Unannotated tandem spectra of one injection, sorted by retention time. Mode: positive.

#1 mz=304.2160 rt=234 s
strong (over 25%) | 159.071 / 286.183
weak (up to 25%) | 105.049 / 145.049 / 146.066 / 158.065 / 160.080 / 162.060 / 172.088 / 174.058 / 175.066 / 176.069 / 184.078 / 185.085 / 186.057 / 188.077 / 189.071 / 198.099 / 199.098 / 214.092 / 268.176 / 287.187 / 288.189 / 302.178

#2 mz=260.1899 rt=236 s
strong (over 25%) | 159.072 / 172.080 / 175.067 / 186.096
weak (up to 25%) | 130.070 / 144.050 / 146.064 / 147.073 / 158.065 / 160.075 / 162.059 / 173.085 / 176.072 / 187.099 / 188.075 / 200.111 / 214.126

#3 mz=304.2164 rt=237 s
strong (over 25%) | 175.066 / 286.182
weak (up to 25%) | 130.070 / 133.055 / 146.065 / 158.059 / 159.076 / 162.056 / 167.085 / 168.083 / 170.106 / 174.054 / 176.068 / 184.074 / 186.055 / 187.065 / 188.075 / 189.079 / 199.096 / 205.058 / 212.107 / 214.082 / 216.108 / 226.119 / 272.161 / 287.186 / 288.188 / 302.180

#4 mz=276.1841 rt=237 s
strong (over 25%) | 175.068 / 274.189
weak (up to 25%) | 93.058 / 110.970 / 132.050 / 144.053 / 146.064 / 147.072 / 158.080 / 159.068 / 160.068 / 172.079 / 173.086 / 174.080 / 176.063 / 178.053 / 186.090 / 188.070 / 189.080 / 191.048 / 192.075 / 202.092 / 203.091 / 216.101 / 230.124 / 273.212

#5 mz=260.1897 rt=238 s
strong (over 25%) | 159.072 / 162.059 / 172.079 / 175.067 / 186.094
weak (up to 25%) | 130.070 / 144.051 / 146.064 / 147.072 / 158.064 / 160.075 / 173.086 / 176.071 / 187.094 / 188.074 / 189.081 / 200.111 / 214.125 / 242.156

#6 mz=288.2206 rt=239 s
strong (over 25%) | 159.071 / 162.059 / 172.077 / 175.066 / 184.080 / 198.097 / 286.185
weak (up to 25%) | 130.068 / 144.049 / 146.063 / 147.073 / 158.066 / 160.073 / 169.085 / 174.058 / 176.072 / 183.074 / 185.082 / 186.081 / 187.096 / 188.071 / 189.081 / 199.107 / 200.076 / 201.078 / 214.129 / 240.139 / 270.177

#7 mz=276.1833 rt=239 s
strong (over 25%) | 175.067 / 188.073 / 274.187
weak (up to 25%) | 67.060 / 120.045 / 123.046 / 125.041 / 133.056 / 146.059 / 147.069 / 148.082 / 159.073 / 160.075 / 162.063 / 163.056 / 174.052 / 176.070 / 178.051 / 186.091 / 189.080 / 190.077 / 200.087 / 201.053 / 202.091 / 203.096 / 216.103 / 256.174 / 273.205

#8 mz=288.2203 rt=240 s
strong (over 25%) | 159.072 / 160.078 / 162.058 / 172.080 / 175.066 / 184.079 / 185.085 / 186.079 / 198.096 / 286.184
weak (up to 25%) | 120.045 / 130.070 / 146.068 / 147.069 / 158.066 / 173.084 / 174.065 / 176.080 / 183.075 / 187.065 / 188.077 / 199.099 / 202.089 / 203.091 / 212.111 / 226.130 / 240.148 / 270.186

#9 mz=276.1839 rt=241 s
strong (over 25%) | 175.067 / 188.074 / 274.185
weak (up to 25%) | 69.074 / 116.057 / 133.056 / 144.045 / 146.065 / 147.073 / 158.067 / 159.069 / 160.074 / 161.050 / 162.059 / 172.082 / 173.084 / 176.071 / 178.058 / 186.090 / 189.826 / 202.089 / 203.083 / 215.147 / 216.088 / 273.207

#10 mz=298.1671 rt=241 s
strong (over 25%) | 159.070 / 172.075 / 173.089 / 180.066 / 184.082 / 198.083 / 215.999 / 296.199
weak (up to 25%) | 174.086 / 176.076 / 199.024 / 226.123 / 237.149 / 246.797 / 256.167

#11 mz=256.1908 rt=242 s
strong (over 25%) | 146.062 / 147.070 / 159.070 / 172.075 / 175.067 / 186.059 / 188.074
weak (up to 25%) | 115.056 / 119.070 / 128.060 / 132.043 / 158.060 / 160.074 / 162.056 / 170.064 / 173.085 / 174.065 / 176.065 / 183.080 / 184.078 / 185.084 / 187.065 / 198.086 / 199.105 / 200.072 / 202.091 / 214.129 / 240.133

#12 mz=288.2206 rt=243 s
strong (over 25%) | 147.069 / 159.072 / 160.078 / 162.058 / 172.081 / 175.067 / 184.080 / 188.075 / 198.094 / 286.184
weak (up to 25%) | 144.047 / 146.065 / 156.083 / 158.065 / 168.087 / 171.063 / 173.086 / 176.077 / 183.070 / 185.084 / 189.081 / 191.060 / 199.100 / 200.100 / 202.089 / 212.113 / 240.142 / 270.190

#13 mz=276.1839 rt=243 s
strong (over 25%) | 175.067 / 188.076 / 274.186
weak (up to 25%) | 134.062 / 146.073 / 147.069 / 149.138 / 158.064 / 159.072 / 160.080 / 162.056 / 172.082 / 173.088 / 174.063 / 176.067 / 177.067 / 186.095 / 189.077 / 199.105 / 202.090 / 256.177 / 273.208

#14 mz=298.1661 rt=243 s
strong (over 25%) | 159.077 / 172.081 / 185.087 / 198.094
weak (up to 25%) | 130.065 / 140.064 / 160.084 / 173.095 / 174.072 / 175.071 / 183.098 / 184.082 / 186.068 / 196.085 / 211.105 / 212.119 / 238.821 / 296.209

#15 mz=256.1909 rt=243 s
strong (over 25%) | 172.077 / 175.066 / 186.057
weak (up to 25%) | 93.064 / 122.114 / 132.050 / 133.063 / 145.049 / 146.066 / 147.073 / 156.043 / 159.071 / 160.074 / 167.085 / 168.087 / 173.087 / 174.063 / 177.039 / 183.072 / 184.082 / 185.085 / 187.065 / 188.076 / 199.069 / 200.074 / 201.084 / 202.090

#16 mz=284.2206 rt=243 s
strong (over 25%) | 158.062 / 159.072 / 160.079 / 162.062 / 172.078 / 175.066 / 183.070 / 184.084 / 186.062 / 198.094 / 240.141
weak (up to 25%) | 105.036 / 132.044 / 146.067 / 170.097 / 173.081 / 174.063 / 185.087 / 188.077 / 197.095 / 199.100 / 200.076 / 202.097 / 210.091 / 212.104 / 216.110 / 226.125 / 274.036

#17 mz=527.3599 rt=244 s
strong (over 25%) | 270.188
weak (up to 25%) | 113.014 / 167.926 / 197.140 / 211.130 / 212.137 / 228.195 / 260.161 / 268.190 / 271.205 / 272.212 / 327.107 / 357.165 / 374.994 / 381.270 / 382.275 / 387.251 / 452.103

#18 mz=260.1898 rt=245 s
strong (over 25%) | 175.069
weak (up to 25%) | 146.065 / 147.072 / 176.071 / 188.076 / 189.081

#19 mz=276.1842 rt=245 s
strong (over 25%) | 147.067 / 159.071 / 175.068 / 188.075 / 274.186
weak (up to 25%) | 113.102 / 130.063 / 146.065 / 160.076 / 162.056 / 162.137 / 163.064 / 170.064 / 172.082 / 173.086 / 174.073 / 176.070 / 183.063 / 184.082 / 186.093 / 189.082 / 190.063 / 202.090 / 204.064 / 214.092 / 217.105 / 245.137 / 273.206

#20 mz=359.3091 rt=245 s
strong (over 25%) | 260.169
weak (up to 25%) | 93.077 / 154.162 / 156.107 / 175.063 / 176.068 / 197.158 / 214.045 / 261.173 / 262.177

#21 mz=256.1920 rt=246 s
strong (over 25%) | 175.065 / 186.059
weak (up to 25%) | 130.073 / 146.064 / 147.071 / 159.071 / 162.064 / 172.079 / 176.071 / 184.084 / 188.074 / 189.081

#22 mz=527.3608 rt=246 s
strong (over 25%) | 270.190
weak (up to 25%) | 183.063 / 260.168 / 271.196 / 272.203 / 272.750 / 381.258

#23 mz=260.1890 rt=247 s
strong (over 25%) | 175.068
weak (up to 25%) | 146.065 / 147.073 / 176.072 / 188.076 / 189.080

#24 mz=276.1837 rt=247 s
strong (over 25%) | 175.067 / 274.185
weak (up to 25%) | 159.073 / 160.071 / 162.058 / 172.077 / 173.083 / 176.076 / 186.094 / 187.093 / 188.078 / 189.087 / 202.090 / 216.105 / 258.160 / 272.203 / 273.208

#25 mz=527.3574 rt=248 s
strong (over 25%) | 270.190
weak (up to 25%) | 183.081 / 187.071 / 211.136 / 256.165 / 260.170 / 271.205 / 272.202 / 292.170 / 304.278 / 357.187 / 381.255 / 411.077 / 435.134 / 503.170

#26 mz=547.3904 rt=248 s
strong (over 25%) | 260.171 / 286.184 / 288.198
weak (up to 25%) | 174.061 / 200.204 / 213.086 / 230.105 / 240.133 / 241.151 / 258.150 / 261.172 / 270.188 / 272.202 / 274.190 / 275.177 / 276.161 / 285.174 / 287.186 / 289.201 / 290.201 / 292.094 / 366.160 / 371.202 / 429.250 / 478.751

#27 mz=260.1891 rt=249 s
strong (over 25%) | 175.068
weak (up to 25%) | 146.065 / 147.072 / 159.071 / 176.072 / 186.059 / 188.074 / 189.081 / 258.185

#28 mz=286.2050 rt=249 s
strong (over 25%) | 159.071 / 172.080 / 175.065 / 184.079 / 188.074 / 198.096
weak (up to 25%) | 144.049 / 146.062 / 147.072 / 156.085 / 158.063 / 160.079 / 162.061 / 173.082 / 174.059 / 176.073 / 183.073 / 185.086 / 186.077 / 199.098 / 200.084 / 202.093 / 211.099 / 212.115 / 214.124 / 226.131 / 240.144 / 284.201

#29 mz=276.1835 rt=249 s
strong (over 25%) | 175.067 / 274.186
weak (up to 25%) | 146.065 / 147.071 / 158.066 / 159.071 / 160.072 / 162.059 / 172.084 / 174.058 / 176.073 / 178.053 / 186.092 / 188.075 / 189.080 / 202.089 / 273.209

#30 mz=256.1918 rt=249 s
strong (over 25%) | 159.074 / 172.081 / 175.067 / 184.080 / 186.063
weak (up to 25%) | 118.070 / 133.056 / 146.064 / 147.067 / 158.061 / 161.043 / 168.083 / 169.085 / 171.072 / 173.083 / 174.059 / 176.067 / 185.084 / 188.073 / 189.075 / 192.072 / 198.096 / 198.234 / 199.084 / 199.762 / 200.077 / 202.082 / 241.924

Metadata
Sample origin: Pseudomonas aeruginosa
Mass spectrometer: microTOF LC
This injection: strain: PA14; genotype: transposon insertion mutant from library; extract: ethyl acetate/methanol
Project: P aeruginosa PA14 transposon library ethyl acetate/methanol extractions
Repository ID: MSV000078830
